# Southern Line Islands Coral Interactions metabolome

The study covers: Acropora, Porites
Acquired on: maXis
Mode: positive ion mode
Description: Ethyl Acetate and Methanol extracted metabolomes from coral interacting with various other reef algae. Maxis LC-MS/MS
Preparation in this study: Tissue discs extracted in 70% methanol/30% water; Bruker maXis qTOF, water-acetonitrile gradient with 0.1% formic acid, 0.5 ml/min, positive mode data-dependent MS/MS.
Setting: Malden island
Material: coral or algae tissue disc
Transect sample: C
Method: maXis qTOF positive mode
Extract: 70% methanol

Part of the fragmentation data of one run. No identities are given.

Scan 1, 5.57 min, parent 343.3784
{240.289, 1.00}
{135.150, 0.17}
{241.267, 0.16}
{241.295, 0.15}
{276.981, 0.15}
{242.939, 0.14}
{183.222, 0.14}
{283.197, 0.13}
{235.199, 0.13}
{109.129, 0.13}
{184.220, 0.13}
{187.049, 0.12}
{189.126, 0.12}
{265.868, 0.12}
{306.164, 0.12}
{173.166, 0.11}
{266.956, 0.11}
{95.105, 0.11}
{111.069, 0.11}
{290.977, 0.11}
{143.013, 0.11}
{256.948, 0.10}
{341.339, 0.10}
{299.207, 0.10}
{213.158, 0.09}
{231.172, 0.09}
{319.303, 0.09}
{324.345, 0.09}
{329.148, 0.09}
{135.085, 0.08}
{131.122, 0.08}
{278.975, 0.08}
{313.275, 0.07}
{237.160, 0.06}
{218.945, 0.05}
{221.791, 0.05}

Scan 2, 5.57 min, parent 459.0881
{459.089, 1.00}
{457.087, 0.48}
{364.155, 0.32}
{362.145, 0.29}
{219.196, 0.25}
{345.277, 0.25}
{113.083, 0.24}
{219.107, 0.22}
{250.237, 0.22}
{375.010, 0.21}
{257.295, 0.21}
{388.030, 0.21}
{373.316, 0.20}
{228.989, 0.19}
{366.666, 0.19}
{341.280, 0.18}
{252.222, 0.18}
{446.440, 0.18}
{291.218, 0.18}
{363.145, 0.18}
{192.119, 0.17}
{287.943, 0.17}
{273.076, 0.16}
{322.895, 0.16}
{402.989, 0.16}
{96.106, 0.15}
{282.082, 0.15}
{375.894, 0.15}
{418.210, 0.15}
{124.154, 0.14}
{223.153, 0.14}
{399.317, 0.14}
{285.324, 0.14}
{184.120, 0.14}
{400.006, 0.14}
{407.364, 0.14}

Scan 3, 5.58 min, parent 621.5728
{621.570, 1.00}
{533.917, 0.19}
{421.391, 0.16}
{366.898, 0.16}
{372.413, 0.16}
{397.073, 0.14}
{186.165, 0.13}
{528.952, 0.13}
{487.503, 0.12}
{442.709, 0.12}
{251.003, 0.11}
{277.253, 0.11}
{293.287, 0.11}
{440.312, 0.11}
{394.290, 0.10}
{437.306, 0.10}
{449.279, 0.10}
{560.417, 0.10}
{607.492, 0.10}
{296.891, 0.10}
{227.173, 0.10}
{267.252, 0.10}
{618.372, 0.10}
{619.561, 0.10}
{421.362, 0.09}
{365.204, 0.09}
{358.325, 0.08}
{528.902, 0.08}
{575.172, 0.08}
{366.346, 0.08}
{398.935, 0.08}
{519.246, 0.07}
{612.541, 0.07}
{619.987, 0.07}
{321.194, 0.07}
{578.872, 0.07}

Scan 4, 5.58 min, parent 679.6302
{679.625, 1.00}
{646.285, 0.49}
{438.316, 0.46}
{516.062, 0.39}
{292.109, 0.38}
{478.910, 0.37}
{538.988, 0.36}
{553.867, 0.34}
{614.217, 0.34}
{107.992, 0.33}
{560.327, 0.31}
{593.779, 0.31}
{177.157, 0.29}
{504.901, 0.29}
{586.898, 0.29}
{439.302, 0.28}
{278.972, 0.27}
{496.412, 0.27}
{437.306, 0.27}
{325.084, 0.25}
{431.105, 0.25}
{575.406, 0.25}
{625.540, 0.25}
{234.291, 0.24}
{414.388, 0.24}
{415.313, 0.24}
{500.006, 0.24}
{583.114, 0.23}
{631.884, 0.23}
{323.217, 0.23}
{361.243, 0.23}
{453.283, 0.22}
{462.299, 0.22}
{533.397, 0.22}
{643.823, 0.22}
{109.091, 0.21}

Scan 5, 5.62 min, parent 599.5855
{117.117, 1.00}
{175.181, 0.84}
{422.933, 0.53}
{193.196, 0.40}
{101.116, 0.39}
{115.103, 0.36}
{242.152, 0.35}
{345.107, 0.35}
{437.300, 0.33}
{453.381, 0.32}
{499.361, 0.31}
{44.948, 0.31}
{321.734, 0.31}
{331.348, 0.31}
{362.398, 0.31}
{442.914, 0.31}
{334.904, 0.30}
{545.886, 0.30}
{421.391, 0.28}
{451.387, 0.28}
{504.932, 0.28}
{523.364, 0.28}
{189.208, 0.27}
{159.007, 0.26}
{423.408, 0.26}
{424.035, 0.26}
{438.306, 0.26}
{467.173, 0.26}
{420.954, 0.25}
{425.113, 0.25}
{483.109, 0.25}
{586.526, 0.25}
{579.452, 0.24}
{455.468, 0.23}
{496.882, 0.23}
{377.369, 0.22}

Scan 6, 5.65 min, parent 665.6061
{665.612, 1.00}
{510.921, 0.65}
{294.956, 0.57}
{458.110, 0.53}
{526.496, 0.51}
{494.401, 0.49}
{155.140, 0.48}
{342.288, 0.46}
{417.453, 0.46}
{208.172, 0.45}
{282.695, 0.43}
{398.300, 0.43}
{647.226, 0.40}
{573.397, 0.37}
{438.308, 0.36}
{410.258, 0.35}
{507.884, 0.35}
{135.088, 0.34}
{335.097, 0.34}
{407.336, 0.34}
{591.487, 0.34}
{401.304, 0.33}
{301.052, 0.31}
{601.585, 0.31}
{391.284, 0.30}
{461.371, 0.30}
{607.158, 0.30}
{662.405, 0.30}
{450.960, 0.29}
{409.254, 0.28}
{623.874, 0.28}
{641.885, 0.28}
{437.306, 0.26}
{564.902, 0.26}
{583.893, 0.26}
{383.242, 0.24}

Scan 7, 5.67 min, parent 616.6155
{485.111, 1.00}
{361.277, 0.94}
{103.101, 0.86}
{249.913, 0.81}
{115.100, 0.78}
{469.525, 0.78}
{506.069, 0.78}
{567.431, 0.73}
{271.221, 0.72}
{261.212, 0.70}
{455.052, 0.69}
{614.468, 0.69}
{175.170, 0.67}
{582.369, 0.66}
{117.115, 0.62}
{277.173, 0.62}
{357.241, 0.62}
{379.262, 0.62}
{555.335, 0.62}
{449.908, 0.61}
{365.356, 0.59}
{416.149, 0.58}
{309.321, 0.56}
{440.910, 0.56}
{443.337, 0.56}
{329.170, 0.53}
{331.333, 0.53}
{413.357, 0.53}
{273.204, 0.52}
{614.503, 0.52}
{409.202, 0.50}
{443.233, 0.50}
{524.854, 0.50}
{301.283, 0.48}
{347.307, 0.48}
{365.230, 0.48}

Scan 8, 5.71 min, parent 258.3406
{216.995, 1.00}
{235.008, 0.59}
{135.088, 0.54}
{214.978, 0.50}
{145.137, 0.48}
{160.998, 0.48}
{146.134, 0.46}
{219.098, 0.46}
{237.164, 0.46}
{211.019, 0.45}
{198.988, 0.43}
{201.129, 0.43}
{147.137, 0.42}
{167.130, 0.42}
{213.981, 0.42}
{200.967, 0.40}
{149.140, 0.39}
{181.145, 0.39}
{215.002, 0.39}
{119.001, 0.37}
{137.022, 0.37}
{140.950, 0.37}
{161.162, 0.36}
{176.971, 0.36}
{212.971, 0.35}
{199.086, 0.32}
{148.145, 0.31}
{119.103, 0.30}
{253.006, 0.30}
{101.976, 0.29}
{189.197, 0.26}
{172.980, 0.25}
{218.981, 0.22}
{196.994, 0.17}
{218.933, 0.17}
{198.946, 0.16}

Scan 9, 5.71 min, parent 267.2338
{99.007, 1.00}
{135.111, 0.41}
{233.977, 0.41}
{197.156, 0.39}
{123.111, 0.38}
{229.173, 0.38}
{135.007, 0.37}
{146.069, 0.37}
{105.091, 0.36}
{166.908, 0.36}
{255.167, 0.35}
{114.057, 0.35}
{201.122, 0.35}
{211.068, 0.34}
{170.999, 0.33}
{193.133, 0.33}
{133.025, 0.30}
{219.087, 0.28}
{219.193, 0.26}
{145.132, 0.24}
{132.124, 0.24}
{257.957, 0.23}
{196.969, 0.21}
{233.174, 0.20}
{267.236, 0.11}

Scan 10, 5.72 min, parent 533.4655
{410.056, 1.00}
{140.178, 0.89}
{104.082, 0.87}
{130.094, 0.87}
{295.052, 0.85}
{419.269, 0.85}
{421.354, 0.85}
{265.219, 0.84}
{147.161, 0.82}
{169.138, 0.78}
{195.152, 0.78}
{421.285, 0.78}
{266.232, 0.75}
{421.117, 0.75}
{323.235, 0.73}
{405.202, 0.73}
{372.317, 0.69}
{123.072, 0.65}
{347.263, 0.65}
{373.324, 0.65}
{444.021, 0.65}
{374.267, 0.64}
{394.448, 0.64}
{267.272, 0.62}
{391.256, 0.62}
{320.229, 0.58}
{349.358, 0.58}
{473.389, 0.58}
{281.294, 0.56}
{334.384, 0.56}
{358.985, 0.56}
{488.167, 0.56}
{356.913, 0.55}
{382.969, 0.53}
{461.059, 0.53}
{204.928, 0.49}

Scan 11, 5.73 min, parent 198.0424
{120.980, 1.00}
{138.997, 0.82}
{157.000, 0.79}
{138.981, 0.50}
{130.094, 0.42}
{107.016, 0.36}
{143.998, 0.34}
{159.002, 0.33}
{175.017, 0.30}
{164.005, 0.30}
{124.038, 0.29}
{169.016, 0.29}
{139.990, 0.28}
{120.117, 0.27}
{177.027, 0.27}
{118.949, 0.25}
{151.001, 0.25}
{158.012, 0.25}
{126.026, 0.21}
{141.002, 0.19}
{191.033, 0.19}
{80.066, 0.18}
{112.992, 0.17}
{134.974, 0.15}

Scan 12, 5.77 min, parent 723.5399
{723.534, 1.00}
{437.310, 0.82}
{263.188, 0.68}
{528.211, 0.62}
{451.036, 0.59}
{686.346, 0.57}
{172.167, 0.55}
{721.515, 0.55}
{459.108, 0.53}
{637.379, 0.52}
{137.038, 0.48}
{318.219, 0.44}
{442.990, 0.42}
{665.210, 0.40}
{611.300, 0.36}
{666.473, 0.36}
{303.290, 0.35}
{408.908, 0.35}
{438.305, 0.35}
{383.956, 0.34}
{542.969, 0.33}
{598.528, 0.32}
{159.014, 0.31}
{437.281, 0.31}
{489.205, 0.31}
{721.445, 0.31}
{607.045, 0.29}
{617.635, 0.28}
{645.046, 0.27}
{710.570, 0.26}
{661.350, 0.25}
{540.273, 0.23}
{662.881, 0.23}
{515.389, 0.22}
{616.582, 0.22}
{593.328, 0.21}

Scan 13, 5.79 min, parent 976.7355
{330.379, 1.00}
{767.285, 0.58}
{557.988, 0.53}
{670.575, 0.52}
{561.440, 0.51}
{873.010, 0.51}
{107.994, 0.49}
{797.560, 0.45}
{871.282, 0.43}
{716.290, 0.42}
{717.196, 0.40}
{782.505, 0.39}
{800.632, 0.39}
{668.556, 0.34}
{801.630, 0.33}
{927.755, 0.33}
{553.240, 0.30}
{492.477, 0.29}
{739.840, 0.27}
{804.631, 0.27}
{929.096, 0.25}
{309.230, 0.24}
{316.953, 0.24}
{808.769, 0.19}
{669.560, 0.18}

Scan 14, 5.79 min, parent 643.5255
{625.512, 1.00}
{625.127, 0.46}
{365.995, 0.44}
{546.035, 0.42}
{626.517, 0.37}
{331.301, 0.36}
{403.380, 0.36}
{553.886, 0.36}
{121.055, 0.35}
{149.133, 0.35}
{437.302, 0.35}
{583.301, 0.35}
{335.298, 0.34}
{321.759, 0.33}
{526.168, 0.33}
{641.542, 0.33}
{265.164, 0.33}
{564.916, 0.33}
{413.388, 0.32}
{508.530, 0.31}
{641.366, 0.30}
{268.892, 0.29}
{320.328, 0.29}
{579.351, 0.29}
{629.045, 0.29}
{259.211, 0.27}
{333.293, 0.27}
{542.923, 0.27}
{130.130, 0.26}
{277.246, 0.25}
{392.951, 0.25}
{412.191, 0.25}
{568.940, 0.25}
{643.530, 0.25}
{265.035, 0.25}
{325.741, 0.25}

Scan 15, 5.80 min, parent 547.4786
{547.480, 1.00}
{529.932, 0.40}
{336.093, 0.37}
{157.122, 0.34}
{424.367, 0.34}
{435.929, 0.32}
{96.037, 0.31}
{483.262, 0.31}
{173.061, 0.30}
{289.245, 0.29}
{416.494, 0.29}
{184.115, 0.29}
{352.281, 0.29}
{405.282, 0.29}
{164.957, 0.28}
{201.136, 0.27}
{296.253, 0.27}
{362.372, 0.27}
{303.218, 0.27}
{462.303, 0.27}
{464.948, 0.26}
{177.072, 0.25}
{381.024, 0.25}
{259.087, 0.25}
{185.053, 0.24}
{247.105, 0.24}
{373.166, 0.24}
{487.459, 0.24}
{240.285, 0.23}
{422.380, 0.23}
{545.515, 0.23}
{349.142, 0.22}
{413.910, 0.22}
{481.308, 0.22}
{192.146, 0.21}
{388.258, 0.21}

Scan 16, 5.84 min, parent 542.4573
{184.116, 1.00}
{276.968, 0.14}
{346.055, 0.14}
{105.097, 0.13}
{357.252, 0.13}
{232.994, 0.12}
{273.230, 0.12}
{409.053, 0.12}
{185.121, 0.12}
{252.193, 0.12}
{360.310, 0.12}
{187.024, 0.11}
{274.113, 0.11}
{358.939, 0.11}
{380.453, 0.11}
{187.190, 0.11}
{292.974, 0.11}
{311.955, 0.11}
{386.941, 0.11}
{437.298, 0.11}
{276.253, 0.11}
{481.352, 0.11}
{504.413, 0.11}
{379.336, 0.10}
{450.955, 0.10}
{481.317, 0.10}
{356.928, 0.10}
{445.074, 0.10}
{451.319, 0.10}
{428.287, 0.10}
{215.139, 0.09}
{428.963, 0.09}
{437.927, 0.09}
{473.320, 0.09}
{503.399, 0.09}
{251.180, 0.09}

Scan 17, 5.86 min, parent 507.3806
{507.381, 1.00}
{153.060, 0.28}
{161.178, 0.27}
{390.296, 0.27}
{394.108, 0.27}
{135.150, 0.27}
{137.174, 0.26}
{232.229, 0.26}
{344.789, 0.26}
{116.988, 0.25}
{240.109, 0.25}
{187.051, 0.24}
{233.174, 0.24}
{352.965, 0.24}
{411.278, 0.24}
{307.238, 0.23}
{217.246, 0.22}
{287.190, 0.22}
{393.342, 0.22}
{239.221, 0.22}
{297.145, 0.22}
{315.081, 0.22}
{398.204, 0.22}
{179.195, 0.21}
{335.382, 0.21}
{448.794, 0.21}
{282.136, 0.21}
{296.332, 0.21}
{379.309, 0.21}
{461.443, 0.19}
{201.051, 0.19}
{505.456, 0.19}
{189.131, 0.18}
{281.337, 0.18}
{286.149, 0.18}
{340.989, 0.18}

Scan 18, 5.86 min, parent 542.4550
{184.117, 1.00}
{207.119, 0.12}
{105.097, 0.12}
{231.227, 0.11}
{336.005, 0.11}
{104.130, 0.11}
{237.197, 0.11}
{240.158, 0.11}
{331.293, 0.11}
{342.005, 0.11}
{232.181, 0.10}
{275.876, 0.10}
{229.055, 0.10}
{211.039, 0.10}
{261.160, 0.09}
{396.978, 0.09}
{405.394, 0.09}
{408.932, 0.09}
{436.894, 0.09}
{403.209, 0.09}
{445.410, 0.09}
{125.029, 0.09}
{424.342, 0.09}
{510.471, 0.09}
{540.472, 0.09}
{186.124, 0.09}
{326.259, 0.09}
{405.065, 0.09}
{107.113, 0.08}
{185.110, 0.08}
{342.248, 0.08}
{118.132, 0.08}
{147.021, 0.08}
{331.203, 0.08}
{348.952, 0.08}
{385.396, 0.08}

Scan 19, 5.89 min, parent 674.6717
{117.119, 1.00}
{671.503, 0.91}
{513.484, 0.72}
{195.057, 0.63}
{489.209, 0.63}
{370.280, 0.62}
{175.170, 0.61}
{293.120, 0.58}
{359.317, 0.56}
{381.242, 0.54}
{437.300, 0.53}
{335.258, 0.52}
{547.026, 0.52}
{157.157, 0.51}
{466.283, 0.51}
{557.161, 0.51}
{499.899, 0.49}
{593.367, 0.49}
{243.194, 0.46}
{430.255, 0.46}
{438.310, 0.46}
{233.235, 0.44}
{307.234, 0.44}
{477.321, 0.44}
{569.937, 0.44}
{439.313, 0.43}
{491.749, 0.43}
{419.285, 0.41}
{478.949, 0.41}
{288.994, 0.39}
{573.502, 0.38}
{622.905, 0.38}
{155.105, 0.37}
{179.109, 0.37}
{527.868, 0.37}
{488.074, 0.35}

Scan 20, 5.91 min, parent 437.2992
{437.298, 1.00}
{265.223, 0.35}
{123.080, 0.34}
{408.208, 0.31}
{205.185, 0.29}
{233.155, 0.28}
{303.946, 0.27}
{333.289, 0.27}
{179.181, 0.27}
{303.204, 0.27}
{154.984, 0.26}
{169.122, 0.26}
{304.199, 0.26}
{324.277, 0.26}
{428.951, 0.26}
{146.139, 0.25}
{208.983, 0.25}
{251.208, 0.25}
{283.891, 0.25}
{301.128, 0.25}
{343.955, 0.25}
{349.883, 0.25}
{265.155, 0.25}
{398.935, 0.25}
{181.102, 0.24}
{237.162, 0.24}
{375.234, 0.24}
{435.323, 0.24}
{323.260, 0.23}
{356.932, 0.23}
{109.122, 0.22}
{193.235, 0.22}
{207.145, 0.22}
{276.835, 0.22}
{283.927, 0.22}
{180.158, 0.21}

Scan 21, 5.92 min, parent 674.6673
{482.388, 1.00}
{421.317, 0.95}
{349.362, 0.87}
{526.551, 0.85}
{569.334, 0.85}
{117.117, 0.84}
{392.414, 0.84}
{459.402, 0.84}
{671.570, 0.82}
{379.251, 0.80}
{431.349, 0.80}
{175.175, 0.78}
{313.211, 0.78}
{439.290, 0.76}
{309.240, 0.75}
{632.029, 0.73}
{149.169, 0.71}
{259.269, 0.71}
{499.219, 0.69}
{375.037, 0.67}
{573.512, 0.65}
{193.091, 0.64}
{670.570, 0.62}
{278.251, 0.58}
{438.306, 0.58}
{272.156, 0.56}
{437.295, 0.56}
{393.263, 0.55}
{628.451, 0.55}
{402.877, 0.51}
{323.017, 0.49}
{490.875, 0.45}
{643.368, 0.45}
{263.301, 0.44}
{275.228, 0.42}
{531.312, 0.42}

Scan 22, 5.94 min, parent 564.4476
{505.361, 1.00}
{147.018, 0.71}
{506.350, 0.50}
{381.331, 0.36}
{359.377, 0.35}
{459.445, 0.33}
{390.162, 0.32}
{523.714, 0.32}
{119.118, 0.30}
{288.991, 0.30}
{324.933, 0.29}
{421.428, 0.28}
{465.411, 0.28}
{501.164, 0.28}
{278.965, 0.27}
{421.313, 0.27}
{339.187, 0.26}
{357.203, 0.26}
{530.964, 0.26}
{457.322, 0.25}
{461.332, 0.25}
{548.293, 0.25}
{427.394, 0.24}
{562.497, 0.24}
{135.039, 0.24}
{251.107, 0.24}
{393.231, 0.24}
{429.900, 0.24}
{121.086, 0.23}
{439.699, 0.23}
{355.006, 0.22}
{383.262, 0.22}
{437.310, 0.22}
{286.253, 0.21}
{307.210, 0.21}
{449.958, 0.21}

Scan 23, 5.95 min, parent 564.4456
{505.350, 1.00}
{104.131, 0.92}
{561.445, 0.83}
{506.362, 0.66}
{386.068, 0.51}
{478.283, 0.46}
{562.484, 0.46}
{229.025, 0.46}
{161.175, 0.43}
{331.214, 0.40}
{360.355, 0.39}
{397.442, 0.38}
{418.955, 0.38}
{504.865, 0.38}
{524.384, 0.38}
{237.169, 0.37}
{251.186, 0.37}
{437.314, 0.37}
{293.198, 0.34}
{310.266, 0.33}
{505.223, 0.33}
{561.510, 0.33}
{289.226, 0.32}
{359.339, 0.31}
{381.320, 0.31}
{59.978, 0.30}
{181.121, 0.30}
{291.028, 0.30}
{389.353, 0.30}
{432.889, 0.29}
{455.349, 0.28}
{507.341, 0.28}
{282.936, 0.27}
{275.116, 0.26}
{296.120, 0.26}
{296.284, 0.26}

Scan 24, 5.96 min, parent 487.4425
{487.445, 1.00}
{428.957, 0.72}
{485.384, 0.51}
{93.088, 0.44}
{197.161, 0.37}
{175.054, 0.35}
{366.072, 0.34}
{437.314, 0.33}
{429.367, 0.32}
{179.160, 0.32}
{233.116, 0.32}
{336.962, 0.32}
{413.449, 0.32}
{430.954, 0.32}
{435.385, 0.32}
{356.970, 0.31}
{447.403, 0.31}
{151.145, 0.30}
{193.069, 0.30}
{318.944, 0.30}
{350.945, 0.30}
{149.060, 0.30}
{229.152, 0.30}
{251.237, 0.30}
{303.152, 0.30}
{374.906, 0.30}
{421.125, 0.30}
{392.927, 0.29}
{265.242, 0.28}
{193.240, 0.27}
{312.384, 0.27}
{236.272, 0.26}
{283.971, 0.26}
{289.241, 0.26}
{302.979, 0.26}
{328.387, 0.25}

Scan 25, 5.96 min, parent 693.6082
{437.292, 1.00}
{693.611, 0.60}
{263.210, 0.54}
{262.149, 0.45}
{158.999, 0.43}
{169.125, 0.43}
{376.002, 0.40}
{322.323, 0.39}
{340.220, 0.39}
{379.324, 0.37}
{172.052, 0.36}
{170.029, 0.35}
{439.316, 0.32}
{504.404, 0.31}
{661.319, 0.31}
{259.269, 0.31}
{407.292, 0.29}
{438.312, 0.29}
{439.293, 0.29}
{333.082, 0.28}
{455.277, 0.28}
{562.903, 0.27}
{691.513, 0.25}
{423.305, 0.24}
{475.909, 0.24}
{292.963, 0.23}
{600.394, 0.23}
{517.157, 0.22}
{608.915, 0.22}
{685.226, 0.22}
{610.842, 0.21}
{573.378, 0.20}
{473.515, 0.19}
{662.937, 0.19}
{290.984, 0.18}
{691.424, 0.18}

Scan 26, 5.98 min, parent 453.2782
{210.241, 1.00}
{147.117, 0.66}
{149.135, 0.60}
{143.123, 0.56}
{160.035, 0.56}
{241.180, 0.56}
{359.068, 0.54}
{296.960, 0.53}
{309.328, 0.53}
{187.056, 0.51}
{181.025, 0.49}
{391.047, 0.49}
{263.152, 0.48}
{271.040, 0.48}
{247.030, 0.47}
{281.164, 0.46}
{304.213, 0.46}
{356.977, 0.46}
{307.939, 0.45}
{353.264, 0.45}
{366.944, 0.45}
{405.293, 0.45}
{285.012, 0.44}
{300.334, 0.44}
{387.219, 0.44}
{153.089, 0.43}
{278.148, 0.43}
{395.710, 0.43}
{197.120, 0.42}
{381.098, 0.42}
{173.061, 0.41}
{312.335, 0.41}
{392.371, 0.41}
{107.115, 0.40}
{157.060, 0.40}
{335.954, 0.40}

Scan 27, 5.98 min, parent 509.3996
{509.397, 1.00}
{275.175, 0.62}
{290.855, 0.58}
{353.163, 0.57}
{189.049, 0.55}
{378.968, 0.53}
{333.322, 0.52}
{347.292, 0.51}
{100.138, 0.48}
{291.307, 0.48}
{421.256, 0.48}
{369.228, 0.46}
{267.168, 0.45}
{295.131, 0.45}
{368.895, 0.45}
{417.221, 0.45}
{177.067, 0.44}
{192.155, 0.44}
{195.140, 0.44}
{405.218, 0.44}
{365.379, 0.43}
{377.199, 0.43}
{439.244, 0.42}
{198.113, 0.41}
{353.971, 0.41}
{389.137, 0.41}
{298.240, 0.40}
{336.991, 0.40}
{367.268, 0.38}
{411.949, 0.38}
{477.304, 0.38}
{335.105, 0.37}
{352.954, 0.37}
{364.354, 0.37}
{383.114, 0.37}
{447.361, 0.37}

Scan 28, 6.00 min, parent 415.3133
{119.113, 1.00}
{133.095, 0.86}
{135.113, 0.52}
{234.172, 0.42}
{151.111, 0.36}
{241.069, 0.34}
{271.975, 0.32}
{333.202, 0.32}
{134.104, 0.31}
{288.325, 0.30}
{133.161, 0.29}
{104.088, 0.29}
{248.236, 0.29}
{322.916, 0.28}
{413.355, 0.27}
{136.075, 0.26}
{206.078, 0.26}
{273.033, 0.26}
{283.083, 0.26}
{119.088, 0.25}
{179.144, 0.25}
{241.162, 0.25}
{345.226, 0.25}
{125.029, 0.25}
{246.167, 0.25}
{313.264, 0.25}
{384.131, 0.25}
{182.167, 0.24}
{107.111, 0.23}
{342.351, 0.23}
{315.000, 0.22}
{137.127, 0.22}
{357.290, 0.22}
{103.081, 0.21}
{163.185, 0.21}
{331.196, 0.21}

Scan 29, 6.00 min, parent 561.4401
{561.444, 1.00}
{505.357, 0.58}
{293.202, 0.33}
{506.348, 0.27}
{104.132, 0.22}
{468.926, 0.20}
{504.100, 0.20}
{193.127, 0.20}
{482.348, 0.20}
{184.117, 0.19}
{443.036, 0.19}
{327.270, 0.19}
{506.929, 0.18}
{107.109, 0.17}
{164.961, 0.17}
{213.112, 0.17}
{293.280, 0.17}
{341.262, 0.17}
{201.207, 0.17}
{384.193, 0.17}
{279.275, 0.16}
{381.366, 0.16}
{105.137, 0.16}
{446.978, 0.16}
{266.225, 0.15}
{317.254, 0.15}
{408.880, 0.15}
{147.021, 0.15}
{462.342, 0.15}
{464.343, 0.15}
{487.419, 0.15}
{461.388, 0.15}
{506.400, 0.15}
{523.159, 0.15}
{359.366, 0.14}
{371.009, 0.14}

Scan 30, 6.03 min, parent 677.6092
{677.611, 1.00}
{437.309, 0.70}
{423.277, 0.30}
{652.153, 0.29}
{246.292, 0.28}
{337.357, 0.27}
{416.380, 0.27}
{538.397, 0.27}
{145.092, 0.26}
{431.101, 0.26}
{219.222, 0.25}
{512.010, 0.25}
{104.130, 0.24}
{181.923, 0.24}
{437.069, 0.23}
{438.372, 0.23}
{321.034, 0.23}
{561.421, 0.23}
{624.162, 0.23}
{295.226, 0.22}
{405.258, 0.22}
{422.331, 0.22}
{641.230, 0.22}
{641.421, 0.22}
{675.530, 0.22}
{289.231, 0.21}
{585.876, 0.21}
{225.201, 0.21}
{263.310, 0.21}
{393.338, 0.21}
{408.433, 0.21}
{524.448, 0.21}
{511.798, 0.20}
{245.300, 0.20}
{261.180, 0.20}
{581.471, 0.20}
